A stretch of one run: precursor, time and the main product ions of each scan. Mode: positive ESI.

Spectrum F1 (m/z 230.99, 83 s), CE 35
1. 213.04[999]
2. 231.00[526]
3. 195.02[347]
4. 186.79[182]
5. 183.16[165]
6. 174.79[146]
7. 202.82[139]
8. 171.07[134]
9. 164.71[68]
10. 172.92[68]
11. 185.09[60]
12. 209.06[57]
13. 146.96[55]
14. 207.91[53]
15. 96.98[53]
16. 198.74[43]
17. 142.72[39]
18. 158.93[35]
19. 189.19[25]
20. 214.05[25]
21. 166.75[24]
22. 199.67[24]
23. 98.90[16]
24. 195.88[16]
25. 114.96[15]
26. 121.10[15]
27. 160.85[13]
28. 86.98[13]

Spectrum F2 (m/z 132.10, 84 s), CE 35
1. 85.81[999]
2. 131.91[48]

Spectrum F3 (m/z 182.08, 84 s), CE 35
1. 164.87[999]
2. 135.93[223]
3. 182.01[21]

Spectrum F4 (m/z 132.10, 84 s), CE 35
1. 86.88[999]
2. 85.98[286]

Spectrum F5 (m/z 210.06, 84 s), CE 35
1. 192.94[999]
2. 174.99[25]

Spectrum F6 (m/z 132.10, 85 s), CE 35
1. 85.85[999]
2. 131.94[48]

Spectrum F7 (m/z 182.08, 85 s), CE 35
1. 164.83[999]
2. 135.95[223]
3. 181.86[24]

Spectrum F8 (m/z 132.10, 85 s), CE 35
1. 86.87[999]
2. 85.99[292]

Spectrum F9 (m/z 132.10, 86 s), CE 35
1. 85.84[999]
2. 131.93[44]

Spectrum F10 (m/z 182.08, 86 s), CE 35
1. 164.87[999]
2. 135.97[222]
3. 181.91[28]

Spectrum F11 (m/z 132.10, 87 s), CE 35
1. 86.84[999]
2. 86.00[301]

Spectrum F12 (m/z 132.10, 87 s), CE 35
1. 85.81[999]
2. 131.99[55]

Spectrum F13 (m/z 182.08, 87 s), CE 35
1. 164.88[999]
2. 135.90[229]
3. 182.04[31]

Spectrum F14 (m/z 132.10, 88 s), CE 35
1. 86.87[999]
2. 85.97[277]

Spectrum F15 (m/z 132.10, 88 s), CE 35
1. 85.84[999]
2. 131.95[57]

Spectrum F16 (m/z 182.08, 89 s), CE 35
1. 164.87[999]
2. 135.91[246]
3. 181.94[37]

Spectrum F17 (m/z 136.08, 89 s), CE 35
1. 136.00[999]
2. 118.88[46]

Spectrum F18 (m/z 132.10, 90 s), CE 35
1. 85.81[999]
2. 131.95[70]

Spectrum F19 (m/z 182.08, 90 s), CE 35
1. 164.85[999]
2. 135.86[210]
3. 182.01[29]

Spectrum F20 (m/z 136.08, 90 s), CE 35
1. 135.88[999]
2. 118.86[51]

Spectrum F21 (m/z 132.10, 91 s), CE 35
1. 85.84[999]
2. 131.87[68]

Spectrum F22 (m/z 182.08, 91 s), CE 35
1. 164.87[999]
2. 135.91[231]
3. 182.01[30]

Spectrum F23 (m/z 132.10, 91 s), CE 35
1. 86.82[999]
2. 85.85[202]

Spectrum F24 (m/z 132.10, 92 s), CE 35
1. 85.86[999]
2. 131.87[73]

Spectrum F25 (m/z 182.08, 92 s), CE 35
1. 164.87[999]
2. 135.94[227]
3. 181.88[24]

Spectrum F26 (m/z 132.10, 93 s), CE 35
1. 86.83[999]
2. 85.92[217]

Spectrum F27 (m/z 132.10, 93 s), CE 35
1. 85.80[999]
2. 131.94[68]

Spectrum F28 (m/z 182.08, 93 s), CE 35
1. 164.86[999]
2. 135.96[227]
3. 181.88[23]

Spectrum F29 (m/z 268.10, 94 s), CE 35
1. 135.86[999]

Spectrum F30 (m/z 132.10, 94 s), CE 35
1. 85.82[999]
2. 131.94[77]

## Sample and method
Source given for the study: Solanum lycopersicum
MS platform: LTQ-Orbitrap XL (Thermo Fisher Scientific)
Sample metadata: dev stage: stage 2 fruit; tissue: fruit; isolate: KTP001
Project: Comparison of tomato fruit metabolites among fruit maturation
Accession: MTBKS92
